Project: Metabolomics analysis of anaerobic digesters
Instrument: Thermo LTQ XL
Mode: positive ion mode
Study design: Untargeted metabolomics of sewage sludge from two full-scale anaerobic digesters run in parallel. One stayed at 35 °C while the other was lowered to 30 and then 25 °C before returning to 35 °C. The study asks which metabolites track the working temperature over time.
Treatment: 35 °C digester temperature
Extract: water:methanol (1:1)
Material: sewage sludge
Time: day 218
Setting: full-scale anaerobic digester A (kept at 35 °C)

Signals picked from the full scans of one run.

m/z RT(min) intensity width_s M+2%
60.044 1.41 1.7e5 10 -
101.071 1.41 1.2e4 15 -
168.122 1.43 6.1e4 36 -
81.987 1.44 1.5e4 5 -
712.066 1.44 1.4e4 36 -
215.175 1.46 1.0e4 16 -
164.109 1.52 1.3e5 6 -
175.096 1.52 5.8e4 32 -
60.044 1.53 1.7e5 7 -
95.024 1.55 8.3e3 9 -
408.368 1.55 7.7e3 8 -
217.104 1.57 4.5e4 32 -
122.096 1.57 3.9e4 4 -
242.284 1.57 3.4e4 5 -
502.372 1.57 1.5e4 64 -
164.110 1.60 1.4e5 8 -
713.066 1.61 2.6e5 55 -
711.069 1.61 2.2e5 55 -
715.064 1.61 1.9e5 56 -
717.061 1.61 1.1e5 21 41
709.072 1.61 1.0e5 55 -
338.050 1.61 8.1e4 56 -
340.047 1.61 7.5e4 20 -
285.046 1.61 7.3e4 21 -
283.049 1.61 4.4e4 41 -
287.043 1.61 4.4e4 16 -
336.053 1.61 4.3e4 9 -
707.075 1.61 3.3e4 32 -
342.044 1.61 2.7e4 34 -
232.043 1.61 2.1e4 6 -
230.046 1.61 1.9e4 23 -
289.040 1.61 1.6e4 11 -
721.055 1.61 1.5e4 8 -
88.063 1.61 1.4e4 12 -
194.069 1.61 1.1e4 8 -
196.067 1.61 8.3e3 14 -
735.994 1.61 8.0e3 7 -
733.996 1.61 8.0e3 10 -
210.133 1.63 3.7e4 33 -
215.088 1.63 1.7e4 17 -
306.263 1.64 1.9e4 77 -
394.352 1.66 1.5e4 16 -
193.107 1.66 1.4e4 26 -
240.152 1.66 1.3e4 10 -
59.060 1.67 2.7e5 12 -
64.015 1.67 1.9e5 5 -
83.060 1.67 5.6e4 19 -
526.430 1.67 1.1e4 32 -
468.388 1.67 8.4e3 67 -
164.109 1.70 1.5e5 22 -
212.149 1.70 5.3e4 48 -
482.404 1.70 1.6e4 63 -
59.060 1.75 2.5e5 4 -
81.044 1.75 9.5e3 16 -
452.394 1.76 1.2e4 9 -
165.113 1.76 1.0e4 33 -
59.060 1.79 3.1e5 7 -
64.015 1.79 1.6e5 10 -
114.091 1.79 1.9e4 11 -
378.321 1.79 1.3e4 7 -
60.044 1.81 1.9e5 22 -
285.032 1.81 8.8e3 13 -
81.987 1.82 7.9e3 16 -
496.419 1.84 1.0e4 10 -
95.060 1.84 7.7e3 50 -
88.075 1.85 1.5e5 15 -
88.063 1.88 1.5e4 13 -
424.363 1.88 1.0e4 42 -
82.052 1.90 1.1e4 6 -
305.156 1.92 9.3e3 20 -
415.324 1.93 7.8e3 52 -
59.060 1.96 2.1e5 16 -
261.130 1.96 1.8e4 59 -
272.258 1.96 7.6e3 23 -
259.115 1.99 1.0e4 25 -
257.178 1.99 7.9e3 48 -
230.046 2.01 8.4e3 12 -
243.170 2.02 1.0e4 31 -
79.989 2.04 2.6e5 13 -
81.987 2.04 8.9e3 11 -
268.097 2.04 8.0e3 11 -
88.075 2.05 2.5e5 11 -
60.044 2.05 2.2e5 9 -
267.046 2.07 8.7e3 13 -
96.921 2.07 8.1e3 48 -
81.044 2.07 7.9e3 16 -
459.350 2.07 7.8e3 39 -
214.016 2.12 3.3e4 19 -
286.118 2.13 1.3e4 8 -
199.038 2.13 1.0e4 10 -
60.044 2.15 2.5e5 8 -
239.148 2.15 1.0e5 79 -
81.987 2.15 1.4e4 12 -
133.027 2.15 1.3e4 18 -
88.075 2.16 3.6e5 7 -
79.989 2.16 3.3e5 8 -
64.015 2.16 2.1e5 8 -
159.043 2.16 1.3e5 8 -
142.016 2.16 6.4e4 8 -
254.159 2.16 3.1e4 46 -
299.080 2.16 7.9e3 19 -
144.982 2.18 5.6e4 16 -
256.175 2.18 5.5e4 70 -
277.104 2.18 9.9e3 36 -
269.088 2.18 9.1e3 25 -
266.124 2.19 1.4e5 24 -
324.069 2.19 4.1e4 97 -
136.061 2.19 3.7e4 9 -
279.133 2.19 1.1e4 29 -
60.044 2.21 2.5e5 12 -
174.075 2.21 1.0e4 6 -
268.097 2.21 9.0e3 6 -
88.075 2.23 3.2e5 6 -
164.110 2.23 1.4e5 19 -
81.987 2.32 2.1e4 13 -
512.414 2.33 8.8e3 13 -
88.075 2.35 3.4e5 4 -
137.045 2.35 2.5e5 7 -
64.015 2.35 1.8e5 5 -
308.095 2.35 1.0e4 58 -
219.122 2.37 2.4e4 57 -
101.071 2.37 1.9e4 32 -
272.170 2.37 1.3e4 23 -
80.993 2.37 7.5e3 26 -
181.027 2.38 2.4e4 49 -
286.121 2.38 1.1e4 12 -
159.043 2.40 1.7e5 19 -
153.040 2.40 2.8e4 41 -
88.075 2.41 3.4e5 4 -
64.015 2.41 2.7e5 20 -
199.038 2.41 2.0e4 37 -
136.061 2.43 6.9e4 14 -
196.027 2.43 1.1e4 20 -
114.091 2.44 9.7e3 22 -
287.116 2.46 6.5e4 58 -
268.096 2.46 1.9e4 11 -
111.055 2.46 1.7e4 4 -
300.053 2.46 1.7e4 57 -
162.946 2.46 1.7e4 35 -
111.066 2.46 1.4e4 25 -
79.989 2.48 3.6e5 6 -
124.086 2.48 1.1e4 22 -
244.191 2.51 2.4e4 5 -
242.284 2.51 1.7e4 5 -
122.096 2.51 1.6e4 6 -
118.086 2.51 9.1e3 12 -
111.055 2.51 8.2e3 10 -
60.044 2.52 2.6e5 7 -
159.043 2.52 1.4e5 6 -
136.061 2.52 7.2e4 6 -
81.987 2.52 2.5e4 15 -
59.060 2.54 1.6e5 15 -
391.285 2.55 7.9e3 8 -
136.061 2.60 1.3e5 5 -
64.015 2.62 3.2e5 19 -
60.044 2.63 2.9e5 8 -
159.043 2.65 1.7e5 9 -
142.016 2.65 8.8e4 46 -
145.097 2.66 2.1e5 12 -
144.982 2.66 6.6e4 62 -
213.054 2.66 2.3e4 49 -
397.294 2.66 8.9e3 16 -
164.110 2.68 1.7e5 72 -
136.061 2.68 1.5e5 7 -
146.980 2.68 2.8e4 77 -
60.044 2.69 2.6e5 7 -
118.086 2.69 1.3e4 59 -
159.043 2.71 1.5e5 30 -
252.115 2.71 1.8e4 11 -
83.060 2.71 1.5e4 9 -
286.108 2.71 9.6e3 5 -
268.110 2.71 8.6e3 11 -
137.040 2.71 7.6e3 41 -
60.044 2.73 2.7e5 3 -
268.108 2.73 1.3e4 13 -
168.068 2.73 8.4e3 11 -
136.061 2.76 2.0e5 5 -
252.102 2.76 1.8e4 9 -
227.175 2.77 7.9e4 37 -
268.096 2.77 2.1e4 10 -
114.091 2.77 1.2e4 28 -
406.202 2.77 8.8e3 33 -
137.051 2.77 7.5e3 7 -
60.044 2.79 3.0e5 8 -
165.113 2.79 1.0e4 7 -
171.043 2.79 8.4e3 25 -
59.060 2.80 1.7e5 8 -
553.209 2.80 7.8e3 27 -
145.097 2.82 2.8e5 12 -
253.106 2.82 2.1e4 39 -
200.902 2.82 1.6e4 29 -
111.055 2.82 1.2e4 35 -
252.103 2.85 2.2e4 20 -
81.987 2.85 1.8e4 22 -
130.086 2.85 1.0e4 28 -
64.015 2.87 2.8e5 5 -
232.165 2.87 8.8e3 25 -
79.989 2.90 3.3e5 4 -
60.044 2.91 3.1e5 16 -
136.061 2.91 2.2e5 7 -
59.060 2.91 2.1e5 9 -
148.096 2.91 1.1e5 33 -
128.070 2.91 4.5e4 41 -
96.921 2.91 1.1e4 6 -
150.077 2.91 1.0e4 19 -
145.097 2.93 2.6e5 18 -
105.042 2.93 1.2e4 9 -
371.298 2.93 1.0e4 35 -
183.053 2.93 9.5e3 27 -
268.099 2.96 1.5e4 9 -
136.061 2.97 2.0e5 5 -
141.032 2.97 1.1e4 77 -
502.372 2.97 7.8e3 32 -
64.015 2.99 3.2e5 6 -
179.972 2.99 1.8e4 11 -
269.101 2.99 1.4e4 27 -
283.026 2.99 8.8e3 16 -
83.060 3.00 2.2e4 29 -
165.113 3.00 8.9e3 19 -
269.107 3.04 9.4e4 61 -
101.071 3.04 2.1e4 38 -
112.895 3.04 9.6e3 21 -
321.131 3.04 8.2e3 47 -
198.922 3.08 1.0e4 15 -
73.039 3.08 1.0e4 47 -
64.015 3.10 3.0e5 8 -
69.044 3.10 9.1e4 10 -
300.201 3.11 6.0e4 108 -
287.116 3.11 4.4e4 20 -
252.104 3.11 3.1e4 11 -
224.114 3.13 1.7e4 48 -
252.116 3.13 1.6e4 7 -
64.015 3.16 3.1e5 5 -
60.044 3.16 2.9e5 9 -
59.060 3.16 1.7e5 10 -
69.044 3.16 1.5e5 4 -
283.175 3.16 2.3e4 71 -
81.988 3.16 2.2e4 16 -
228.195 3.16 7.5e3 20 -
74.096 3.21 5.6e4 19 -
175.020 3.21 1.0e4 26 -
175.001 3.22 4.4e4 54 -
268.097 3.24 1.9e4 16 -
553.210 3.24 7.5e3 19 -
69.044 3.27 2.1e5 7 -
137.022 3.28 9.4e3 5 -
139.051 3.30 1.3e4 5 -
114.091 3.30 1.2e4 34 -
60.044 3.31 2.6e5 11 -
273.084 3.31 1.9e4 44 -
252.105 3.33 9.8e3 8 -
130.086 3.33 9.3e3 20 -
195.122 3.35 5.2e4 4 -
122.096 3.35 2.7e4 5 -
137.040 3.35 2.5e4 14 -
83.060 3.35 2.3e4 16 -
244.190 3.35 1.8e4 4 -
242.284 3.35 1.7e4 4 -
168.123 3.35 1.4e4 7 -
137.068 3.36 1.3e4 7 -
137.064 3.36 8.6e3 11 -
60.044 3.38 2.7e5 5 -
59.060 3.38 1.3e5 7 -
287.116 3.38 3.2e4 7 -
157.993 3.38 2.1e4 36 -
137.022 3.38 1.3e4 6 -
159.027 3.38 1.0e4 56 -
350.326 3.38 8.6e3 20 -
137.064 3.39 8.6e3 34 -
138.049 3.41 2.9e5 8 -
60.044 3.44 2.5e5 7 -
287.116 3.44 3.6e4 33 -
301.205 3.44 9.4e3 49 -
272.100 3.44 8.5e3 43 -
520.189 3.45 9.5e3 37 -
268.109 3.47 1.7e4 6 -
137.043 3.48 6.6e4 10 -
114.091 3.48 8.9e3 10 -
193.143 3.50 8.2e3 91 -
59.060 3.53 1.3e5 5 -
111.066 3.53 1.7e4 45 -
128.070 3.53 9.8e3 9 -
163.017 3.56 3.0e4 42 -
60.044 3.58 2.6e5 7 -
123.092 3.58 9.9e3 11 -
141.065 3.59 1.2e4 27 -
224.114 3.59 1.1e4 25 -
138.049 3.62 3.2e5 8 -
69.044 3.62 2.9e5 10 -
136.061 3.62 1.8e5 10 -
59.060 3.62 1.3e5 11 -
137.022 3.64 1.8e4 8 -
60.044 3.66 2.7e5 7 -
64.015 3.67 2.9e5 12 -
137.057 3.69 1.2e4 13 -
275.075 3.70 1.8e4 82 -
207.159 3.73 1.2e4 52 -
175.001 3.75 2.7e4 20 -
231.170 3.75 2.1e4 58 -
114.091 3.75 1.2e4 29 -
69.044 3.78 3.2e5 12 -
60.044 3.78 2.9e5 5 -
164.110 3.78 1.1e5 40 -
138.042 3.78 6.2e4 70 -
137.054 3.78 1.5e4 16 -
64.015 3.80 3.3e5 11 -
136.061 3.80 1.9e5 6 -
389.131 3.80 1.6e4 41 -
203.139 3.80 9.7e3 23 -
138.049 3.81 3.6e5 7 -
292.052 3.81 1.2e4 67 -
60.044 3.83 2.8e5 7 -
137.043 3.83 8.5e4 14 -
139.051 3.86 1.0e4 10 -
60.044 3.89 2.6e5 4 -
538.198 3.89 2.1e4 65 -
291.049 3.90 1.3e5 74 -
79.989 3.92 3.5e5 8 -
69.044 3.92 2.8e5 6 -
137.092 3.92 2.1e4 51 -
293.047 3.92 9.7e3 31 -
505.178 3.94 1.3e5 36 -
64.015 3.95 2.4e5 5 -
356.041 3.95 1.6e4 71 -
235.082 3.97 2.0e4 59 -
166.974 3.98 1.1e4 6 -
124.087 4.00 9.6e3 9 -
70.048 4.00 7.7e3 27 -
136.061 4.03 2.5e5 16 -
111.066 4.03 1.7e4 20 -
81.044 4.03 8.0e3 11 -
60.044 4.04 3.0e5 7 -
171.149 4.04 7.3e4 124 -
311.146 4.04 2.2e4 40 -
51.193 4.04 9.7e3 89 -
369.140 4.04 7.9e3 34 -
64.015 4.08 2.4e5 4 -
60.044 4.09 3.0e5 11 -
73.039 4.11 1.0e4 78 -
287.116 4.12 4.0e4 21 -
388.147 4.12 1.5e4 50 -
140.081 4.12 1.2e4 28 -
69.044 4.14 2.9e5 6 -
64.015 4.14 2.6e5 11 -
105.042 4.14 1.3e4 7 -
74.096 4.15 1.8e5 4 -
195.122 4.15 1.8e5 4 -
122.096 4.15 1.6e5 3 -
59.060 4.15 1.5e5 28 -
151.096 4.15 7.3e4 4 -
242.284 4.15 4.4e4 4 -
168.123 4.15 3.0e4 6 -
239.149 4.15 1.6e4 6 -
288.253 4.15 1.4e4 8 -
286.120 4.15 8.1e3 14 -
64.015 4.17 3.1e5 8 -
83.060 4.20 3.3e4 67 -
203.139 4.20 8.2e3 8 -
64.015 4.25 2.2e5 8 -
118.086 4.25 1.1e4 5 -
358.039 4.25 9.1e3 78 -
165.112 4.25 7.8e3 6 -
60.044 4.26 2.6e5 8 -
142.016 4.28 3.6e4 30 -
138.049 4.34 2.9e5 10 -
137.043 4.34 7.5e4 11 -
340.161 4.34 1.7e4 22 -
137.068 4.34 1.4e4 22 -
64.015 4.37 3.3e5 6 -
60.044 4.37 2.8e5 5 -
124.086 4.37 1.1e4 63 -
378.148 4.37 9.2e3 26 -
137.051 4.40 2.3e4 9 -
521.173 4.40 1.7e4 16 -
164.037 4.40 1.1e4 28 -
109.076 4.40 1.1e4 22 -
137.064 4.40 9.7e3 12 -
137.069 4.42 1.5e4 14 -
60.044 4.43 2.9e5 6 -
99.055 4.43 1.3e4 47 -
113.071 4.48 8.9e3 11 -
60.044 4.50 2.9e5 7 -
136.061 4.50 2.8e5 4 -
136.061 4.56 2.9e5 5 -
244.190 4.56 9.1e4 7 -
101.071 4.56 2.7e4 86 -
226.180 4.56 2.3e4 8 -
59.060 4.57 1.5e5 17 -
141.066 4.59 9.7e3 7 -
344.228 4.61 4.9e4 75 -
286.119 4.61 1.7e4 6 -
162.946 4.61 1.3e4 9 -
114.091 4.62 1.1e4 8 -
377.145 4.64 4.2e4 45 -
136.061 4.65 2.9e5 7 -
496.420 4.65 7.6e3 8 -
171.149 4.67 7.0e4 70 -
105.042 4.67 1.1e4 25 -
118.086 4.67 9.0e3 23 -
139.050 4.72 2.1e4 11 -
